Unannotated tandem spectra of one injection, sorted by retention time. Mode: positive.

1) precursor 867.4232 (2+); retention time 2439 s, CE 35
1231.7039:100 1213.5483:63 503.2388:43 390.3264:29 840.4174:19 1344.6088:17 843.3936:16 763.4766:15 1177.6699:14 1491.7406:13 1195.4020:12 849.5692:11 953.5233:11 806.9231:11 848.9263:11 1473.6534:11 825.4657:10 971.5303:10 1147.5923:10 1547.7627:7 1023.5897:6 1529.8109:6 826.9451:6 765.4422:6 1027.5520:5 850.6645:5 1186.6692:5 392.1324:4

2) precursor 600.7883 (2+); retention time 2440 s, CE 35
519.8019:100 510.7741:62 996.4689:26 786.4166:24 834.5121:22 415.3288:22 205.0829:10 768.4077:8 816.5101:7 978.5830:7 624.5034:7 492.8042:6 582.7924:6 501.8528:5 780.4047:4 520.9480:4 188.0012:3 477.8095:3 606.3201:3 511.8432:3 522.1827:2 1038.4198:2 540.5646:2 591.8559:2 570.2000:2 546.8456:2 523.5628:1 750.5215:1

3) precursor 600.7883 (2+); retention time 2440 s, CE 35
519.7651:100 510.9327:76 520.3738:32 786.3982:26 996.4971:25 415.3140:23 834.5058:17 997.5510:10 492.9302:10 205.0761:9 624.4643:8 816.4288:8 978.4904:7 787.5125:7 582.9941:6 768.3712:5 835.4521:5 591.8362:4 501.8468:4 606.3642:4 188.0780:4 416.3384:3 521.6463:3 512.2460:3 780.4250:3 750.3390:2 769.4463:2 979.5071:2

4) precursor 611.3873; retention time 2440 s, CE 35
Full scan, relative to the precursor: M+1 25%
271.1715:100 593.6536:79 370.3834:60 324.1768:56 409.2381:41 296.2824:34 175.0325:34 288.2983:28 437.1855:26 387.3111:22 213.1009:20 565.5380:15 598.4696:14 590.0850:13 552.9922:12 567.6206:12 599.6993:12 436.4510:10 551.4887:9 602.9677:8 517.1490:8 488.9580:7 549.6603:7 325.1013:7 371.1805:6 238.1692:5 544.1078:5 510.3821:5

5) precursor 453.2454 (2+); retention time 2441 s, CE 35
662.5278:100 370.7847:83 444.7036:76 435.4290:61 740.4770:59 244.1013:29 322.2208:28 471.2551:22 801.4908:22 663.6021:20 436.3664:20 548.4510:19 584.3803:17 362.0685:15 226.0922:12 741.5634:12 166.0825:10 445.3692:9 802.6438:8 396.4182:6 723.4627:6 358.1466:6 567.3476:5 430.8978:5 549.5345:4 216.1827:4 323.2720:4 353.5509:3

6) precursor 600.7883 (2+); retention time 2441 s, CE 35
519.8434:100 510.8032:57 520.4875:41 511.4385:36 786.3610:29 415.2779:25 996.5095:23 834.4489:16 997.4546:13 205.0356:9 582.9854:9 787.3721:9 591.8317:9 816.4507:8 768.4255:7 624.3154:7 835.4749:6 416.3538:6 493.5120:6 978.4719:5 501.8476:5 492.7929:4 188.1569:4 817.4380:3 606.3773:3 780.4543:3 521.5630:3 979.4255:3

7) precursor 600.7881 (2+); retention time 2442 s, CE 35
519.8157:100 510.7713:63 996.4976:28 786.4534:25 415.3179:23 834.5322:20 816.5279:11 205.0857:8 978.5701:7 624.3566:7 582.9124:7 768.3746:7 492.8077:6 511.8304:5 521.1533:5 188.0701:4 501.7792:4 780.4530:3 606.3120:3 477.7993:3 1038.4984:2 750.3785:2 570.3627:2 573.7212:1 438.8998:1 442.4294:1 1020.4620:1 591.8737:1

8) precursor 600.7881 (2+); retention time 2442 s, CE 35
519.9307:100 510.7701:42 786.3752:22 996.4911:19 511.3862:18 415.2766:17 834.4741:14 205.0231:9 997.5820:8 816.4539:7 787.4515:6 492.7755:5 624.4183:5 477.9272:5 501.9044:5 978.3527:5 521.1242:5 582.8600:4 768.3226:4 835.4635:4 188.1438:3 606.3293:3 780.4372:3 591.9695:2 817.4872:2 570.3855:2 416.2248:2 979.6165:2

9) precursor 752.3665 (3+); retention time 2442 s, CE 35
958.7053:100 958.0103:70 341.2246:14 884.7083:13 1006.7097:13 1999.8495:6 1939.0096:6 1985.2347:5 1964.7034:5 1007.6005:5 622.1680:5 819.4636:5 1927.0051:5 1987.5309:4 1930.8297:4 1961.9337:3 671.5718:2 1966.6163:2 885.5185:2 1013.6799:2 1997.5031:2 1872.5953:2 1976.3704:2 488.4390:2 1984.6228:2 944.3945:2 1979.8285:1 1871.3600:1

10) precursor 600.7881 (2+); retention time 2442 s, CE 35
519.8384:100 511.0125:85 520.4914:45 996.5071:27 415.2816:25 786.3828:24 834.4208:15 997.5500:14 591.7681:11 205.0985:10 787.4192:10 511.9070:9 816.4315:8 583.1306:8 502.0753:7 835.4769:7 492.8193:7 624.2974:6 978.4753:6 416.3047:6 768.3778:5 521.7632:5 493.5822:5 780.4670:4 817.4606:4 188.0551:4 625.3851:3 788.4322:3

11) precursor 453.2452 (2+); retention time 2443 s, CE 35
662.5043:100 444.9615:74 740.4560:58 435.4873:57 370.7616:55 322.3353:26 243.9951:25 471.2589:24 444.3494:22 801.4554:20 548.4823:18 663.5736:17 584.3184:16 362.3152:15 371.4130:14 436.4657:14 226.1818:13 741.5753:13 802.5945:12 166.0837:10 430.4143:9 567.2695:6 358.2115:6 427.4095:6 216.0595:5 549.5621:5 443.5294:4 387.5341:4

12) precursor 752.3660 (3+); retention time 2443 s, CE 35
958.3306:100 959.1183:12 1987.3229:9 341.2505:9 1006.8306:8 1962.2838:8 1985.5920:7 885.0603:5 884.4136:4 1928.8619:4 622.1510:3 1991.8761:2 1947.0052:2 1904.3346:2 819.1827:2 244.2017:2 1007.7746:2 1981.9382:1 1013.4803:1 944.2275:1 488.3958:1 342.2533:1

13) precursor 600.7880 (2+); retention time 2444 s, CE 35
519.8085:100 510.9888:91 520.4782:68 996.4478:31 786.4335:24 415.2457:23 834.4740:14 997.5190:13 591.8787:11 583.1076:10 787.4048:10 835.5981:8 205.0095:8 511.9174:8 816.4598:7 624.3342:7 416.3699:6 492.7648:5 493.4109:5 978.4781:5 768.3721:5 501.7956:4 625.4218:4 606.4277:4 817.5069:4 188.0559:3 780.4976:3 979.5002:3

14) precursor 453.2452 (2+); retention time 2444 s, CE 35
662.5127:100 444.6609:76 435.4366:64 370.8311:61 740.4827:57 244.0825:34 471.2674:27 322.2569:25 801.4526:23 548.4729:21 741.6443:15 362.3563:14 445.4624:13 584.3572:12 226.1000:12 663.5612:12 436.4263:11 802.4642:10 166.0667:9 567.3239:8 216.0696:7 358.2236:7 723.6982:6 426.3069:5 549.5948:4 430.9792:4 341.3317:4 585.3190:4

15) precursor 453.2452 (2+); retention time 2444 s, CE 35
662.5234:100 444.7061:91 370.9113:77 435.4774:64 740.5201:51 244.1355:37 471.2409:27 741.5076:23 322.2444:22 663.4619:22 584.3593:19 445.4065:19 801.5222:17 548.4283:13 436.4689:13 362.3663:12 802.5552:11 225.9877:10 166.0309:8 567.3549:8 549.5779:7 358.2095:6 216.0911:6 323.3430:5 430.6201:5 723.5823:5 472.0269:5 585.3428:5

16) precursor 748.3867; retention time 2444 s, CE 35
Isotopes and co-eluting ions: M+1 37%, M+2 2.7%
617.3532:100 421.2612:57 328.3307:56 730.3506:55 457.2797:47 731.4224:15 292.1465:14 600.2236:8 439.1387:7 275.1367:6 589.4355:4 518.2893:4 695.1938:4 736.8879:4 404.3552:4 415.3251:3 713.2615:3 676.3589:3 687.9719:3 693.6829:3 560.5369:3 403.6848:3 436.9597:3 231.0598:3 684.8886:2 526.2444:2 688.9995:2 702.2014:2

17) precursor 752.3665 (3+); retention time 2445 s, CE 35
958.2861:100 959.1216:12 1006.8528:11 884.6971:11 341.2630:9 1966.9822:4 1891.6418:3 1987.1073:2 1973.4661:2 819.2162:2 621.8093:2 1977.5559:2 1993.5139:2 671.6851:1 1007.7171:1 1995.8544:1 1919.6761:1 342.2137:1 703.8932:1

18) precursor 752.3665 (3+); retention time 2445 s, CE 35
958.2234:100 1006.8546:10 341.2887:8 884.6408:8 1928.1105:4 1917.3835:3 621.8752:3 819.2665:3 1970.4182:2 1954.0704:2 1996.7640:1

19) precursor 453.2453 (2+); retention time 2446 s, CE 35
370.9306:100 662.4894:83 444.6855:68 435.4429:60 740.5407:56 322.2607:35 244.0114:32 471.2599:28 663.4667:28 445.3758:25 436.4650:25 584.3354:25 548.3983:19 801.5903:16 741.4887:15 226.1129:14 802.7508:10 664.5499:10 358.0747:9 362.2503:9 723.4763:8 567.2711:7 216.0052:6 430.8070:6 166.0364:6 585.4293:6 341.1916:5 549.5250:5

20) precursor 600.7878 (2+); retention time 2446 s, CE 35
520.5825:100 511.2662:63 519.9786:40 997.4770:21 511.8741:16 787.3885:15 415.2766:14 592.3187:13 493.4077:11 835.4372:11 416.3644:10 786.4871:10 998.5615:9 205.1128:8 583.4872:8 788.3846:7 996.5057:6 817.3865:5 502.4211:5 979.5009:5 512.4789:4 625.3071:4 836.4698:4 834.5101:4 624.3537:4 769.3606:4 478.2827:4 781.4819:3

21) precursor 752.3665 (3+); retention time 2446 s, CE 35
958.8306:100 959.7337:38 1952.6576:17 1983.8102:11 341.2786:10 1967.3011:9 1007.4033:9 1974.2831:9 1993.3860:9 885.1913:8 1976.2004:5 1980.3292:5 622.2662:5 1008.2460:5 1995.7751:4 885.9912:3 704.3508:3 1935.3541:3 1942.6771:3 488.3350:3 960.6397:3 1956.5485:3 342.2469:2 1990.5782:2 886.6257:2 1987.4456:2 1845.4012:2 950.1597:2

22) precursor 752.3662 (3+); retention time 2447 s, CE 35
958.2234:100 1006.7614:11 884.6582:10 341.2699:9 1930.6805:2 819.1794:2 1960.5330:2 621.8444:2 1929.3181:2 488.3389:2 1941.1022:2 1013.5928:2 944.3130:1 671.4097:1 1947.1371:1 1905.2200:1

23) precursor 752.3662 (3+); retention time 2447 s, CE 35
958.3358:100 959.1553:33 341.2806:13 1007.4133:9 884.7589:8 1006.5949:5 622.1168:5 1985.3108:4 1981.5427:2 885.6042:2 1967.8824:2 819.2409:2 1952.9611:2 342.3884:2 488.3639:2 949.5064:1 1990.8632:1 672.1284:1 1013.6184:1 1969.8378:1

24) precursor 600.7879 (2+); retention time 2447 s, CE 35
520.4224:100 511.2139:40 511.9626:21 997.5370:16 592.3961:10 787.3593:10 835.5068:10 415.2986:10 998.5234:9 416.3148:8 786.4055:7 493.2288:6 521.4329:6 996.6384:6 788.4547:6 583.3587:5 204.9670:5 817.3914:5 836.5635:5 625.4214:4 834.3814:4 979.5443:4 478.2806:3 502.2580:2 624.2534:2 769.4280:2 584.1395:2 188.1395:2

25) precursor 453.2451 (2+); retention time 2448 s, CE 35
444.7135:100 662.5176:99 370.8958:77 740.5374:60 435.4989:54 663.5304:40 244.0757:38 471.1841:30 322.2490:30 741.4647:24 445.4366:19 801.4475:18 436.3518:18 584.3640:16 225.9996:14 548.4589:13 362.1862:11 166.0006:10 567.2916:9 802.6021:9 216.1363:8 437.0288:7 358.2311:6 362.7943:6 323.2673:5 549.4869:5 585.3896:4 550.3068:4

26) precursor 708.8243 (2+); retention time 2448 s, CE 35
623.1379:100 618.8881:100 585.7917:97 690.6552:68 627.8629:62 600.9873:61 613.8441:60 614.5965:60 617.9653:56 415.2641:49 627.0939:45 584.9761:40 1002.5677:39 599.9935:34 689.8185:30 984.4632:28 609.8036:28 786.4681:21 698.9380:18 541.8817:15 533.1910:15 1001.7355:14 515.0047:14 822.3775:13 546.4468:12 840.3864:12 623.9510:11 597.7571:10

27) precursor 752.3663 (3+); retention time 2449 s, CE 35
958.2432:100 884.7217:9 341.2233:8 1006.6188:7 1007.2767:4 1999.7522:4 1960.8268:4 622.0952:3 1992.1106:3 1998.7048:3 819.0682:3 1983.2533:2 1985.1615:2 1970.9064:2 949.3392:2 1013.5991:2 1976.9469:1 1896.4812:1 943.9025:1 1936.4817:1

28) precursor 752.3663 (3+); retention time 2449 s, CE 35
958.3015:100 959.1304:30 341.2469:12 1006.7986:9 884.7053:9 1007.5718:5 885.5134:3 819.2584:2 622.5589:2 1919.4240:2 342.3110:2 621.8432:2 488.3247:2 671.7339:1 1887.4479:1 244.1375:1 944.2884:1

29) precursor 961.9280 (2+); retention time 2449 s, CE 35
1043.5527:100 943.9957:61 880.4228:57 934.9722:52 926.0587:33 1917.6727:29 1301.3772:24 1156.6985:24 862.3365:23 832.5929:21 938.0180:20 919.9667:17 1833.8146:15 844.5892:13 1073.4866:13 622.4285:13 888.3764:12 911.1749:11 1358.7666:10 1894.6527:10 879.7782:10 826.4378:10 1852.9344:9 876.0178:9 944.7310:9 1283.4762:9 911.9778:9 889.0165:8

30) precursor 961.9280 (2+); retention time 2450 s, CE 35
1043.4856:100 880.3922:60 944.0693:57 1301.5656:33 862.3237:29 934.9502:23 622.3413:19 832.4830:19 926.2157:18 879.6506:16 1091.4823:16 1358.6886:16 826.4455:11 935.6355:10 1910.7885:10 888.4630:10 1283.7155:9 1911.9679:8 1849.0385:8 844.3427:8 1073.3663:7 919.9048:6 1899.9119:6 749.3340:5 1283.0819:5 1026.5095:5 1156.5900:4 945.0616:4

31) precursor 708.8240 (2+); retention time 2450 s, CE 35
614.5322:100 613.8201:82 622.9142:81 618.0081:76 690.6893:70 618.8160:69 623.6160:66 585.8106:64 600.1470:60 627.0804:50 600.8418:47 627.8921:41 415.3140:39 542.1286:39 689.7851:36 1002.5250:34 698.9675:23 984.4300:22 1000.4612:21 584.8835:21 532.9383:19 609.1036:18 1001.4706:15 515.2662:15 609.9359:14 500.3445:11 542.9501:10 786.3848:9

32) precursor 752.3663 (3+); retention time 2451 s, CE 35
958.3374:100 959.2260:26 341.2690:9 884.7375:8 1007.2073:7 1892.5887:6 1967.5001:6 1978.7626:5 1006.4922:3 1991.9044:3 1984.7365:3 1980.2626:2 621.8544:2 1961.6560:2 342.1318:2 622.6098:2 819.3101:2 1878.8951:2 671.6084:1 1013.5471:1 488.3075:1 885.5359:1 1989.4626:1 1927.8547:1 1995.5701:1 1981.2084:1 820.2237:1

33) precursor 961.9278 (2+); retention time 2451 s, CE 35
1043.5917:100 880.4035:73 935.0989:41 943.8762:34 862.3928:26 944.5671:25 1301.4921:25 832.3931:23 622.2581:21 1091.4373:19 926.0315:18 888.4280:17 1358.6619:13 879.6775:12 1156.5547:11 919.9886:10 1283.4717:9 826.3762:7 911.1936:6 844.4103:5 1073.5957:5 861.5588:5 1574.6227:5 1445.6288:4 946.3098:4 1910.1835:4 1025.5620:4 1037.5737:4

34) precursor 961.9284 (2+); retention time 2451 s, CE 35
1043.4492:100 880.3448:95 943.8812:56 919.9644:43 934.9631:40 862.4213:38 926.1358:32 622.3586:30 1922.1749:29 1905.3972:28 1301.6212:28 1358.4148:27 922.0504:27 832.5360:26 1073.3456:26 1878.7581:25 1892.3842:22 1820.8933:18 915.1727:17 1091.4281:16 942.3137:14 826.4540:14 1283.5176:13 1026.5918:13 880.9685:13 1866.8005:13 1859.4982:12 1797.9440:12

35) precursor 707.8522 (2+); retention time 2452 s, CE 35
613.9048:100 622.8779:81 617.8662:45 599.9237:33 690.0065:31 541.8939:28 626.8705:25 584.8438:21 1000.4467:16 532.9203:11 499.9746:10 608.8748:9 514.9156:9 604.9177:9 740.4789:7 689.3648:7 623.5997:6 415.3210:5 618.5142:5 1244.5948:5 658.4327:4 982.5843:4 1226.6523:3 694.3340:3 681.0269:3 754.5693:2 620.2448:2 1028.6147:2

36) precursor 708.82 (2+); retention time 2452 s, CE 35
623.1017:100 614.0579:78 618.0832:49 690.1552:34 600.1019:32 627.0560:31 584.9792:27 618.8611:25 585.8690:20 690.9324:19 542.0092:17 627.9787:17 600.8935:16 415.2466:15 614.9536:14 1000.4519:12 1002.5103:11 533.2125:11 623.9664:11 698.9916:10 500.0594:10 984.2915:10 609.8144:9 605.0331:7 515.1448:7 608.8569:5 982.3513:4 1001.3411:4

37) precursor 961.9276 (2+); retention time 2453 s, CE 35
1043.4895:100 880.4453:64 943.9074:38 935.2092:38 862.2816:35 1301.5222:28 832.4387:24 926.2236:20 622.3525:20 1358.5757:15 920.1176:12 888.4029:12 879.7534:12 1091.4570:12 826.4357:11 1283.6180:11 944.5628:9 1870.7267:8 911.2448:8 565.3036:8 1156.6371:7 1073.4880:7 1883.4119:7 1830.3405:6 1806.0052:5 749.3268:5 1859.8875:5 1574.6320:5

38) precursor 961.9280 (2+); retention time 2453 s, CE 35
1043.5188:100 880.4553:58 934.9118:56 943.8157:41 926.0884:40 862.4699:32 1908.7950:28 1301.5553:22 888.5155:19 1091.4009:18 1358.5284:17 919.9898:17 832.4958:15 622.2522:15 1897.3141:13 1283.5597:13 1073.4304:10 944.5967:8 826.3227:8 1843.5463:7 911.0008:6 565.3134:6 844.2532:6 879.7328:5 1279.5751:5 1877.6350:5 1156.4750:5 875.4667:4

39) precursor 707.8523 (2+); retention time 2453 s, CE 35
613.9439:100 622.9137:67 689.8192:41 599.9158:33 584.8221:31 617.9055:27 626.9020:18 532.8353:18 1000.5692:16 515.0285:13 541.8264:12 499.8828:10 604.8558:8 982.5947:8 415.2864:7 608.8602:6 690.5560:4 1226.5847:4 887.5366:4 784.4842:3 964.5818:3 542.4590:3 658.4557:3 687.0239:3 766.5522:3 649.3500:2 754.4420:2 1244.6100:2

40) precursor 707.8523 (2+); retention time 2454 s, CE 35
623.0495:100 613.8356:69 690.0440:45 600.0501:41 614.4562:41 585.0961:41 618.4567:38 617.8040:29 626.8646:24 627.5875:16 542.0685:15 609.1009:14 1000.4944:14 532.8420:13 514.9297:10 605.1303:9 500.1688:7 533.4825:6 415.2917:5 1001.4993:5 601.0305:4 681.0615:4 1244.5616:4 740.5889:4 982.5508:3 983.4794:3 699.0961:3 784.4286:2

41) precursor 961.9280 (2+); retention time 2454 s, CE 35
1043.5044:100 880.3072:67 935.2798:56 944.2430:54 1044.5387:48 881.5108:38 862.3452:31 926.4565:26 622.2394:25 888.8339:22 1301.4910:21 832.3901:20 1302.5245:18 945.0488:16 1091.4790:13 1358.6486:12 1359.5519:11 1156.6207:10 833.4644:10 863.3672:10 1092.6053:10 1284.6088:9 920.3401:9 1283.5389:8 1073.3821:6 767.2115:6 623.2364:6 1157.6123:6

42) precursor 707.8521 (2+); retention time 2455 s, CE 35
613.9721:100 622.9099:71 617.9241:47 599.8671:34 689.9117:32 626.9703:31 584.8105:25 541.8737:19 1000.5261:15 532.8434:10 499.9460:9 514.9077:9 608.9641:9 604.9084:8 415.2759:7 982.4186:5 523.9482:4 623.5906:4 1226.5741:4 585.4689:4 658.5768:3 784.5203:3 679.2729:3 546.1506:3 1244.7855:2 600.7068:2 681.0856:2 1001.6309:2

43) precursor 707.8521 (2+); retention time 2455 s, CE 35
614.0883:100 623.0212:87 585.1088:35 600.0603:32 690.1056:30 626.9973:29 617.8853:29 1000.4805:12 533.0004:12 618.5313:12 541.8210:12 515.0059:11 604.9299:10 609.0552:10 499.9576:9 542.4263:8 415.2495:6 982.5167:5 1244.6382:5 698.7628:4 681.2009:4 1001.5635:3 784.5405:3 888.3825:3 983.5439:2 387.2667:2 740.3510:2 641.4391:2

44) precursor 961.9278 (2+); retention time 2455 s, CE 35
1043.4843:100 880.3164:78 944.1862:54 934.9903:29 935.6395:28 1044.5909:27 881.3860:23 862.4291:22 926.6642:21 832.4000:21 1301.4769:21 622.2819:19 1091.5459:19 1302.5529:13 1358.5818:12 920.1509:12 945.0214:11 888.5048:11 925.9249:10 826.3724:8 565.3365:8 861.7873:7 833.4279:7 1073.4866:7 1156.7144:6 1574.6693:6 1283.5653:6 863.4115:6

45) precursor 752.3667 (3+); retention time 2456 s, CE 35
958.3416:100 959.2458:45 341.2472:13 1006.8581:10 884.7490:9 1955.5936:6 885.6483:4 1007.6149:4 622.5266:3 342.1639:3 1925.0502:2 1988.9225:2 819.3279:2 1929.0223:2 1984.2454:2 704.5427:1 244.2169:1 672.0792:1 1965.9949:1 621.8531:1 1008.2454:1 488.3701:1 944.5347:1 1932.2870:1

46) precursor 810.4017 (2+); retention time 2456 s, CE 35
792.5317:100 1231.6089:42 389.3441:25 783.4006:24 1213.5713:23 971.5125:23 607.3649:12 768.4536:12 616.2794:11 953.5136:11 774.5693:11 759.5704:10 632.3065:9 1398.5511:8 1177.4890:5 859.3986:5 1195.5808:5 892.2482:5 917.4537:4 1433.6213:4 672.8829:4 708.3537:4 796.5090:4 679.6824:4 935.4507:4 1344.6459:3 663.9198:3 975.3950:3

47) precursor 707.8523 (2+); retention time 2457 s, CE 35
614.0936:100 623.0096:80 618.0333:45 690.0639:40 600.0842:36 627.0438:25 584.8685:23 542.0444:17 533.0294:16 1000.5297:13 609.0724:11 585.4827:8 514.8896:7 515.5165:5 698.8948:5 982.4834:5 415.1866:4 500.5784:4 499.7877:4 545.9066:4 680.9395:4 604.8294:3 1001.4538:3 784.4532:3 1244.8097:3 244.9382:2 658.4639:2 605.4392:2

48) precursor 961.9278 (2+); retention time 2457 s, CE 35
1043.4738:100 880.3683:88 944.3471:64 935.3605:56 1044.5039:46 862.3142:32 881.4541:28 622.3067:26 832.4288:23 926.3546:21 1301.5333:18 888.9190:18 863.5919:16 1358.5753:16 1156.5756:15 833.3825:14 1302.6267:14 1091.5535:12 945.1965:11 1284.5865:9 1894.3610:9 911.6571:9 1157.6724:8 1092.5751:8 1283.6923:8 767.2525:8 1359.6230:7 826.5116:6

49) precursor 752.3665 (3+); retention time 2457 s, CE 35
958.3261:100 959.2347:42 341.2152:13 1006.8318:12 1990.7565:10 884.7236:10 1007.7869:5 622.0995:5 885.6428:5 1945.7904:3 819.2623:3 342.2036:2 1943.8845:2 671.5806:2 704.0607:2 488.3768:2 1013.6644:1 1983.7009:1 1975.1566:1 1954.7195:1 1914.1672:1 1916.5128:1 1980.6243:1 244.1962:1

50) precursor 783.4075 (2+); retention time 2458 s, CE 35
652.5478:100 1322.7018:59 1059.5804:34 1323.7689:20 1060.6281:17 1303.6401:11 530.3796:10 710.4849:9 244.1732:7 643.9470:6 507.2462:5 1061.7056:4 733.9787:4 756.3331:4 1304.9205:4 754.1185:4 934.0728:3 913.4859:3 661.6405:3 695.3741:3 1206.8214:3 955.7736:2 653.8842:2 579.5120:2 769.3455:2 750.9832:2 896.3469:2 758.6044:2

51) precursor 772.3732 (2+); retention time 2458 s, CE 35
649.3790:100 678.3604:98 687.4557:91 664.4212:83 754.3823:78 682.4439:66 691.3707:30 579.3228:27 564.3937:25 1129.4797:21 597.4412:16 689.8817:13 673.4100:11 606.4764:11 1111.5834:11 610.4413:9 669.4629:8 415.2825:8 887.6136:6 650.0189:6 745.4412:6 608.8706:6 679.0405:6 565.2561:5 699.0574:5 600.0099:4 639.3657:4 755.0336:4

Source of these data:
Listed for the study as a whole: food metagenome, blank sample
Mass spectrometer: LTQ-FT (Thermo Fisher Scientific)
Sample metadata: food: Lactic acid bacteria beverages; organism: food metagenome
Project: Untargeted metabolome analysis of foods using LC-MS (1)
